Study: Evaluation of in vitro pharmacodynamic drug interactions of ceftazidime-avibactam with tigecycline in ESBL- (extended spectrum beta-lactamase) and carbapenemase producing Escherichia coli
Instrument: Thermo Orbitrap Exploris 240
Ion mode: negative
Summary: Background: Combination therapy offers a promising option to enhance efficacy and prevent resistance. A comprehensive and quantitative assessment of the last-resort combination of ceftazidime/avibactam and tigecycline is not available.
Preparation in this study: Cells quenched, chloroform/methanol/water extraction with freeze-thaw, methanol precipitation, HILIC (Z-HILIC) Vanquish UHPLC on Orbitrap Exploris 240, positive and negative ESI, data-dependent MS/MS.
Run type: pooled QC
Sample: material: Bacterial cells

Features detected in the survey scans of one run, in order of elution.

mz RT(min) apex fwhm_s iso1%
148.0439 6.17 4.4e5 4 -
78.9189 6.17 2.7e5 6 -
171.8479 6.17 1.8e5 7 -
377.8218 6.17 1.0e5 4 -
180.8131 6.18 1.5e6 11 -
333.8717 6.18 5.0e5 6 6
331.8742 6.18 2.3e5 7 -
337.8674 6.18 1.5e5 7 -
202.0264 6.18 1.5e5 72 22
236.9714 6.19 1.6e5 76 -
282.0845 6.20 1.0e6 7 10
182.8107 6.20 3.2e5 11 -
203.0232 6.20 1.6e5 95 -
356.1720 6.22 1.3e5 12 24
154.0603 6.22 1.2e5 3 16
60.0174 6.22 9.2e4 4 -
148.0440 6.23 8.4e5 4 -
172.8322 6.23 3.5e5 15 -
179.0383 6.24 1.1e5 16 -
218.1035 6.25 1.8e6 3 -
296.0692 6.25 1.2e5 13 11
648.3388 6.25 1.0e5 11 -
194.8778 6.25 1.0e5 17 -
336.0137 6.25 9.6e4 11 -
289.9215 6.26 1.7e6 10 7
331.1046 6.26 2.7e5 9 -
283.9077 6.26 1.7e5 10 -
347.0788 6.26 1.7e5 8 -
316.9405 6.26 1.2e5 9 -
409.0100 6.26 1.1e5 8 -
61.0183 6.27 1.9e6 4 -
141.0171 6.27 1.7e6 6 -
287.9246 6.27 1.4e6 10 -
148.0439 6.27 9.5e5 4 -
136.8633 6.27 8.3e5 6 -
236.0608 6.27 5.1e5 14 -
73.0296 6.27 4.4e5 6 -
239.0353 6.27 4.1e5 14 -
293.9173 6.27 3.1e5 10 -
252.0347 6.27 2.4e5 15 -
153.0607 6.27 1.7e5 11 -
281.9107 6.27 1.4e5 11 -
314.9437 6.27 1.3e5 10 -
407.0131 6.27 1.0e5 8 -
153.0544 6.28 4.2e5 7 -
176.8263 6.28 3.0e5 9 -
255.0092 6.28 1.0e5 14 -
312.0469 6.28 8.9e4 13 -
266.0785 6.28 8.4e4 69 -
212.0164 6.29 1.3e5 13 -
281.0991 6.30 1.2e6 6 10
163.9084 6.30 1.1e5 3 -
232.9755 6.30 1.0e5 47 -
136.8633 6.31 6.9e5 4 -
351.9707 6.31 3.1e5 6 9
141.0170 6.32 1.8e6 5 -
353.9677 6.32 3.8e5 6 12
235.9738 6.32 1.2e5 115 -
61.9891 6.33 1.3e5 5 -
217.0032 6.35 7.2e5 85 -
73.0295 6.35 4.4e5 5 -
163.9085 6.35 2.8e5 2 -
165.9065 6.35 1.1e5 6 -
89.0245 6.38 1.2e6 9 -
136.8633 6.38 5.7e5 3 -
170.8361 6.40 1.8e5 4 -
203.8451 6.40 1.1e5 22 -
61.0182 6.42 2.0e6 3 -
89.0245 6.43 1.2e6 7 3
201.8483 6.43 6.3e5 24 -
173.8314 6.43 4.3e5 12 -
222.8743 6.43 1.3e5 17 -
199.8510 6.44 6.5e5 21 -
200.8504 6.44 1.6e5 18 -
214.8330 6.44 1.4e5 31 -
224.8712 6.44 1.0e5 17 -
171.8344 6.45 4.3e5 11 -
212.8349 6.46 1.3e5 33 -
180.9237 6.47 3.2e5 52 -
170.8288 6.47 9.9e4 15 -
141.0170 6.48 1.9e6 16 -
213.1246 6.48 1.0e5 9 18
61.0181 6.49 2.2e6 6 -
175.8284 6.49 1.5e5 31 -
245.8450 6.49 1.3e5 32 -
182.9216 6.49 1.3e5 30 -
179.0382 6.49 1.0e5 10 -
136.8633 6.50 5.9e5 6 -
227.7938 6.52 1.8e5 55 -
328.0455 6.52 1.0e5 5 -
136.8633 6.53 5.8e5 6 -
73.0296 6.53 5.2e5 4 -
89.0245 6.55 1.1e6 11 -
154.0577 6.55 9.7e5 4 -
106.0412 6.56 2.1e5 2 -
247.8431 6.56 1.3e5 30 -
160.0617 6.56 9.7e4 5 -
223.7984 6.57 1.5e6 55 -
221.8006 6.57 1.2e6 56 -
225.7960 6.57 7.3e5 56 -
